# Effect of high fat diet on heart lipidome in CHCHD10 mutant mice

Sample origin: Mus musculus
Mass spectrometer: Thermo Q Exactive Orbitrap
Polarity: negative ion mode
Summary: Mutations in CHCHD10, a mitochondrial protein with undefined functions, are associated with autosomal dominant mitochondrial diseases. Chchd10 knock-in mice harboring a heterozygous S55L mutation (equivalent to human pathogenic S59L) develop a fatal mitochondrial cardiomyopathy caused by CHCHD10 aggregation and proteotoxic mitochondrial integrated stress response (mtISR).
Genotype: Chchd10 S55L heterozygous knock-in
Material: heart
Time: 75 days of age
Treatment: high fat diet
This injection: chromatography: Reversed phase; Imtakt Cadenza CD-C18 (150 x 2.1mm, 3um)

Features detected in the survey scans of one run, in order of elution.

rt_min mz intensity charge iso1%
7.44 849.2611 5.8e4 - -
7.44 778.2766 5.4e4 - -
7.44 777.2774 5.3e4 - -
7.44 629.3205 5.2e4 - -
7.44 656.3770 4.8e4 - -
7.46 1108.7160 4.6e5 1 54
7.46 698.3200 3.6e5 1 37
7.46 626.3205 3.4e5 1 51
7.46 1176.7013 2.7e5 1 53
7.46 713.2844 2.0e5 1 67
7.46 781.2725 1.2e5 1 65
7.46 1295.6897 1.1e5 1 63
7.46 1243.6740 9.3e4 - -
7.46 683.3299 7.2e4 - -
7.46 365.2305 5.7e4 - -
7.46 856.2869 5.0e4 - -
7.48 1227.7004 3.2e5 1 46
7.48 293.1759 2.2e5 - -
7.48 1244.6884 1.6e5 1 58
7.48 1175.6877 1.4e5 - -
7.48 1003.6732 1.3e5 1 67
7.48 612.3883 1.1e5 - -
7.48 568.0024 8.0e4 - -
7.48 669.4096 6.9e4 - -
7.48 1166.6708 5.8e4 - -
7.48 784.2798 5.3e4 - -
7.48 221.1545 4.7e4 - -
7.50 652.3236 4.2e5 - -
7.50 688.3208 2.9e5 1 33
7.50 1081.6972 2.4e5 1 51
7.50 766.3077 2.2e5 - -
7.50 1143.6963 1.7e5 1 66
7.50 1149.6849 1.3e5 1 71
7.50 756.3081 1.2e5 - -
7.50 682.3426 1.1e5 - -
7.50 1211.6844 1.1e5 1 43
7.50 271.2278 1.1e5 - -
7.50 1221.6826 1.1e5 - -
7.50 709.4410 1.0e5 - -
7.50 548.2972 9.9e4 - -
7.50 643.3118 9.3e4 - -
7.50 568.7182 8.1e4 - -
7.50 1193.6913 6.7e4 - -
7.50 1289.6693 6.7e4 1 99
7.50 738.2753 6.1e4 1 37
7.50 736.2783 4.8e4 - -
7.50 777.4293 4.1e4 - -
7.52 772.3241 2.7e5 1 34
7.52 231.9316 2.1e5 - -
7.52 716.2918 2.0e5 1 39
7.52 236.1051 7.2e4 - -
7.52 711.2989 6.7e4 - -
7.52 722.3308 6.6e4 - -
7.52 1217.6711 5.8e4 - -
7.52 568.2893 5.7e4 - -
7.52 655.3450 5.5e4 - -
7.52 869.4204 5.2e4 - -
7.52 750.3293 5.1e4 - -
7.52 834.5322 4.7e4 - -
7.52 902.2832 4.5e4 - -
7.52 763.2672 4.2e4 - -
7.52 1258.6282 4.1e4 - -
7.54 594.3780 2.6e5 1 38
7.54 788.2986 8.9e4 - -
7.54 840.3125 7.8e4 1 55
7.54 670.3307 6.9e4 - -
7.54 737.3022 6.5e4 - -
7.54 696.3058 5.8e4 - -
7.54 271.0547 4.9e4 - -
7.54 835.3005 4.8e4 - -
7.54 850.2677 4.8e4 - -
7.56 506.3250 4.7e4 - -
7.56 684.3337 3.9e4 - -
7.57 789.3137 9.6e4 - -
7.61 603.1143 2.3e5 1 35
7.61 513.0639 2.3e5 1 24
7.61 593.0854 1.6e5 1 31
7.61 671.1019 1.1e5 1 33
7.61 564.3315 5.9e4 - -
7.61 387.0354 5.1e4 - -
7.61 329.0471 4.7e4 - -
7.65 450.2995 5.8e4 1 28
7.69 323.2593 6.3e4 1 28
7.69 692.4515 5.5e4 1 38
7.71 602.3489 1.3e5 1 35
7.75 984.1522 9.1e4 1 30
7.75 570.2799 5.0e4 - -
7.75 578.3469 4.9e4 1 35
7.75 605.1751 4.0e4 - -
7.77 625.2309 1.2e5 1 31
7.77 650.2662 9.2e4 1 23
7.77 283.2637 8.1e4 - -
7.77 685.2458 7.1e4 1 40
7.77 628.2406 6.3e4 1 51
7.77 489.3130 5.5e4 - -
7.77 1486.9074 4.8e4 1 93
7.77 554.2428 4.7e4 - -
7.77 689.2259 4.3e4 - -
7.77 689.3764 4.0e4 - -
7.79 578.2872 4.0e5 1 32
7.79 538.2683 3.1e5 1 28
7.79 610.2677 3.0e5 1 24
7.79 600.2692 2.9e5 1 23
7.79 684.2725 2.7e5 1 33
7.79 564.2707 2.5e5 - -
7.79 678.2555 1.9e5 1 39
7.79 1051.5966 1.7e5 1 68
7.79 632.2588 1.6e5 - -
7.79 1068.5855 1.5e5 1 43
7.79 1003.6742 1.4e5 1 57
7.79 621.2378 1.3e5 1 33
7.79 581.2612 1.2e5 1 31
7.79 606.2560 1.1e5 1 44
7.79 668.2564 1.1e5 1 23
7.79 752.2599 1.1e5 1 21
7.79 701.2633 1.1e5 1 38
7.79 1081.5857 1.0e5 1 47
7.79 1464.9238 9.0e4 - -
7.79 999.5828 9.0e4 1 58
7.79 746.2431 8.6e4 1 40
7.79 580.2350 8.1e4 1 50
7.79 693.2197 7.9e4 1 53
7.79 1103.5670 7.7e4 1 56
7.79 1119.5856 7.1e4 1 49
7.79 1045.5793 6.6e4 - -
7.79 649.2494 6.6e4 - -
7.79 594.2895 6.3e4 - -
7.79 1046.6013 6.2e4 - -
7.79 736.2432 6.1e4 - -
7.79 1041.5682 5.4e4 - -
7.79 650.2237 5.4e4 1 50
7.79 761.2074 4.6e4 1 77
7.79 1071.6619 4.1e4 1 69
7.79 309.1712 4.0e4 - -
7.79 1067.5694 4.0e4 - -
7.79 769.2491 3.9e4 - -
7.81 633.2766 2.4e5 1 29
7.81 700.2464 9.9e4 - -
7.81 674.2436 7.5e4 1 22
7.81 768.2334 6.1e4 - -
7.81 695.2460 6.0e4 - -
7.81 543.3051 5.7e4 - -
7.81 627.2583 5.5e4 1 25
7.81 1136.5709 4.2e4 - -
7.83 480.3384 8.6e4 - -
7.83 623.2464 6.5e4 - -
7.83 248.9219 4.9e4 - -
7.85 506.3255 1.2e5 1 39
7.85 473.3068 8.9e4 1 42
7.93 327.2334 4.3e5 1 26
7.98 582.3786 4.1e4 1 37
8.06 691.3390 1.4e5 1 34
8.06 708.3297 6.9e4 1 41
8.06 552.3683 5.0e4 1 33
8.08 717.3549 1.5e5 1 39
8.08 785.3425 4.8e4 1 34
8.08 635.3514 4.1e4 - -
8.10 734.3458 6.0e4 1 38
8.12 661.3673 3.9e4 1 46
8.22 313.2391 4.5e4 1 18
8.22 998.1696 4.1e4 1 32
8.27 582.3789 2.2e5 1 31
8.27 722.4634 6.6e4 1 52
8.29 554.3838 8.0e4 1 36
8.35 675.3829 2.5e5 1 42
8.35 929.3616 1.0e5 1 66
8.37 946.3515 3.6e5 1 58
8.37 451.1645 7.5e4 1 21
8.37 490.1674 6.7e4 1 35
8.39 303.2335 4.4e5 1 22
8.39 825.1099 6.6e4 1 45
8.39 842.0998 6.3e4 1 49
8.39 919.3326 6.0e4 1 66
8.45 568.3845 4.0e4 1 34
8.47 600.2909 9.0e4 1 37
8.47 311.2961 7.7e4 1 26
8.47 337.3119 6.9e4 1 19
8.47 500.3968 6.6e4 1 36
8.47 526.4123 6.6e4 1 39
8.47 562.2933 4.2e4 - -
8.47 584.2765 3.8e4 1 19
8.49 532.3030 2.5e5 1 27
8.49 549.2936 1.2e5 1 24
8.59 485.0698 8.0e4 1 28
8.61 776.1278 1.2e5 1 45
8.63 494.3263 7.8e4 1 26
8.63 713.1320 5.6e4 - -
8.72 466.3315 8.8e4 1 28
8.76 481.3335 6.1e4 1 41
8.76 466.1673 5.4e4 1 38
8.76 534.1548 4.2e4 1 37
8.78 499.3651 1.6e5 1 29
8.78 279.2334 1.4e5 1 17
8.78 379.1578 6.2e4 1 26
8.80 1012.1851 5.6e4 1 44
8.80 561.3591 5.4e4 1 47
8.80 995.1946 5.0e4 1 37
8.82 578.3493 2.7e5 1 31
8.82 551.3302 1.0e5 1 28
8.82 299.2596 9.8e4 1 22
